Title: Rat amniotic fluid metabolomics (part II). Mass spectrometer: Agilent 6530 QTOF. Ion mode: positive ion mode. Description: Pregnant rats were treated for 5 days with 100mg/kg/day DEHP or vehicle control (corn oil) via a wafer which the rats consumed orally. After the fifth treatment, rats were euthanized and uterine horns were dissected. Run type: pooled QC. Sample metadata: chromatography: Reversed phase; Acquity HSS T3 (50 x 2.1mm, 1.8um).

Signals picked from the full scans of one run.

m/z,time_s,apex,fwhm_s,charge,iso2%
371.229,477,8.4e3,4,1,-
238.100,477,5.6e3,5,-,-
304.212,477,5.3e3,5,-,-
205.091,477,5.2e3,4,2,-
196.131,482,6.7e3,5,1,-
169.120,483,8.1e3,5,1,-
622.054,485,5.6e3,4,-,-
621.802,485,4.6e3,4,2,-
211.144,486,6.6e3,4,1,-
366.844,490,1.5e4,5,3,-
542.780,490,8.6e3,8,-,-
321.673,491,2.2e4,5,2,-
419.241,491,9.8e3,5,1,-
253.640,491,7.1e3,5,-,-
210.125,491,6.9e3,5,2,-
552.770,491,6.2e3,8,2,-
330.172,491,4.6e3,5,2,-
506.277,491,6.3e3,6,-,-
378.541,493,5.4e3,5,3,-
129.984,493,3.9e3,5,-,-
197.079,496,5.0e3,5,-,-
160.991,497,1.7e4,6,1,2
203.026,497,5.4e3,5,-,-
243.045,497,7.5e3,6,1,-
324.055,497,7.1e3,4,1,-
249.011,498,9.8e3,6,1,-
248.024,498,7.8e3,6,-,-
206.997,498,6.2e3,6,-,-
283.028,498,5.8e3,5,1,-
678.369,499,4.8e3,4,2,-
366.862,501,6.7e3,5,3,-
560.780,501,4.1e3,5,2,-
379.510,502,1.3e4,4,3,-
482.765,502,1.7e4,5,2,-
128.026,504,1.1e4,6,-,-
130.065,504,8.2e3,5,1,-
107.513,504,6.6e3,5,-,-
260.024,504,5.0e3,5,-,-
198.053,505,6.1e3,8,-,-
313.155,507,5.0e3,4,-,-
318.182,507,4.3e3,4,-,-
544.196,508,4.1e3,3,1,-
395.217,509,4.0e3,4,2,-
214.070,509,3.9e3,7,-,-
203.079,510,2.0e4,8,2,-
271.080,510,9.4e3,5,-,-
204.560,510,4.5e3,7,-,-
387.639,510,3.9e3,6,-,-
265.123,510,1.7e4,5,1,-
299.164,510,9.8e3,5,1,-
301.145,510,6.0e3,6,1,-
773.233,510,5.8e3,6,1,51
335.124,510,5.2e3,6,2,-
747.210,510,4.2e3,5,1,38
364.176,511,2.6e4,6,1,-
885.333,511,9.0e3,3,2,-
741.244,511,6.7e3,5,2,-
304.123,511,6.2e3,6,2,-
432.106,511,5.5e3,8,1,-
297.149,511,5.5e3,5,1,-
473.115,511,5.0e3,7,1,-
904.309,511,4.7e3,4,2,-
347.150,511,4.4e3,6,1,-
777.242,511,4.0e3,6,1,33
386.636,511,2.8e4,6,2,-
213.566,511,1.4e4,8,-,-
731.238,511,7.9e3,6,1,16
737.255,511,6.7e3,6,1,30
212.084,512,1.6e4,8,2,-
427.091,512,1.2e4,6,1,35
190.089,512,6.0e3,9,2,-
191.571,512,5.0e3,8,2,-
431.102,512,2.1e4,8,-,-
169.576,512,4.6e3,8,-,-
304.212,514,7.7e3,5,1,-
341.171,515,4.9e3,5,3,-
613.114,515,9.0e3,2,1,-
296.071,516,2.1e4,5,1,-
632.333,516,7.4e3,4,2,-
643.327,516,4.5e3,3,2,-
167.513,516,4.4e3,5,2,-
454.592,519,2.7e4,5,3,-
451.216,519,9.7e3,5,1,5
681.380,519,4.1e3,5,2,-
312.119,520,4.2e3,4,1,-
344.712,523,6.2e3,4,2,-
413.277,525,1.5e4,5,1,-
415.257,525,7.8e3,4,1,-
432.281,525,5.2e3,4,1,-
227.106,525,4.0e3,4,2,-
527.780,528,1.9e4,5,2,-
527.529,528,1.7e4,5,2,-
703.038,528,8.6e3,5,3,-
400.170,528,4.6e3,4,1,-
367.489,530,8.1e3,5,3,-
183.573,535,6.3e3,5,-,-
303.160,535,2.9e4,5,1,4
235.088,535,1.7e4,6,2,-
922.010,535,1.2e4,1164,-,-
285.150,535,1.2e4,5,1,-
371.148,535,9.0e3,5,1,-
205.568,535,8.8e3,5,2,-
433.118,535,7.0e3,5,1,6
241.158,536,5.7e3,5,1,-
226.083,536,5.6e3,5,-,-
204.087,536,4.9e3,5,2,-
590.031,537,1.1e4,4,-,-
589.781,537,7.3e3,4,2,-
517.750,537,6.1e3,5,2,-
786.039,537,3.9e3,4,3,-
455.235,542,1.3e4,7,2,-
129.982,544,5.4e3,44,-,-
632.301,544,4.7e3,5,2,-
369.858,545,9.3e3,4,3,-
456.589,546,6.2e3,5,3,-
456.921,546,5.0e3,6,3,-
194.118,546,4.3e3,395,-,-
675.815,548,8.2e3,5,2,-
411.719,549,2.1e4,6,2,-
507.236,551,5.4e3,6,3,-
743.394,552,2.7e4,4,1,11
391.174,552,1.5e4,4,2,-
372.201,552,1.5e4,5,2,-
261.119,552,5.5e3,4,3,-
394.416,553,2.0e4,5,2,-
512.902,553,1.8e4,5,3,-
643.331,553,1.1e4,4,2,-
779.841,553,1.1e4,4,2,-
787.824,553,7.3e3,4,2,-
530.537,553,4.9e3,5,3,-
394.666,554,1.7e4,5,1,-
467.005,555,4.4e3,7,2,-
467.255,555,4.3e3,7,2,-
689.336,556,6.5e3,5,1,10
221.080,559,5.4e3,5,-,-
712.404,560,1.2e4,4,2,-
366.444,560,6.9e3,4,2,-
181.086,560,4.1e3,5,-,-
366.193,560,9.0e3,4,2,-
487.921,560,5.4e3,5,3,-
495.243,563,6.8e3,4,1,9
481.760,564,9.3e3,4,1,-
483.925,564,4.7e3,6,3,-
481.261,568,2.9e4,7,1,6
578.544,568,1.0e4,5,2,-
578.295,568,8.4e3,5,2,-
308.051,568,5.4e3,5,1,40
476.306,568,4.7e3,4,1,-
459.280,568,5.3e3,4,1,-
372.159,570,1.9e4,5,1,32
733.330,571,3.0e4,4,2,-
501.872,571,1.4e4,5,3,-
143.997,571,4.4e3,62,-,-
204.106,573,5.1e3,5,1,-
444.282,574,7.3e3,5,1,-
404.241,576,5.1e3,5,2,-
460.735,578,1.1e4,6,2,-
873.875,581,5.0e3,4,2,-
143.998,584,4.6e3,38,-,-
352.210,587,7.3e3,4,3,-
498.725,589,1.2e4,4,2,-
519.020,589,9.4e3,6,2,-
518.769,589,8.7e3,5,2,-
286.202,590,1.9e4,5,1,-
211.131,591,2.0e4,5,1,3
554.284,591,1.0e4,4,2,-
471.738,592,1.6e4,4,2,-
513.778,594,1.1e4,5,2,-
514.028,595,1.3e4,5,2,-
159.537,595,4.6e3,5,-,-
567.775,596,6.9e3,5,2,-
239.093,596,1.7e4,4,-,-
279.085,596,1.2e4,5,1,-
567.525,596,5.6e3,5,2,-
510.769,597,7.6e3,4,2,-
760.392,599,7.4e3,4,1,17
651.005,599,7.7e3,5,3,-
475.326,599,6.4e3,6,1,-
539.268,601,4.3e3,4,-,-
107.071,603,5.0e3,6,-,-
163.133,603,1.6e4,5,1,-
313.156,604,3.1e4,5,2,-
313.406,604,2.0e4,5,-,-
422.193,604,8.0e3,5,3,-
353.670,604,5.2e3,4,2,-
423.194,604,3.9e3,5,3,-
617.320,604,2.3e4,4,2,-
625.303,604,1.4e4,4,2,-
362.675,604,1.1e4,5,2,-
628.310,604,9.5e3,3,2,-
488.320,604,8.2e3,5,1,7
244.664,604,8.0e3,5,2,-
412.543,604,6.5e3,5,3,-
462.734,604,5.3e3,5,2,-
288.204,604,4.7e3,5,-,-
406.200,604,4.6e3,5,-,-
429.854,604,4.6e3,6,3,-
639.303,604,4.2e3,4,2,-
636.293,604,4.0e3,4,2,-
230.144,606,5.1e3,6,-,-
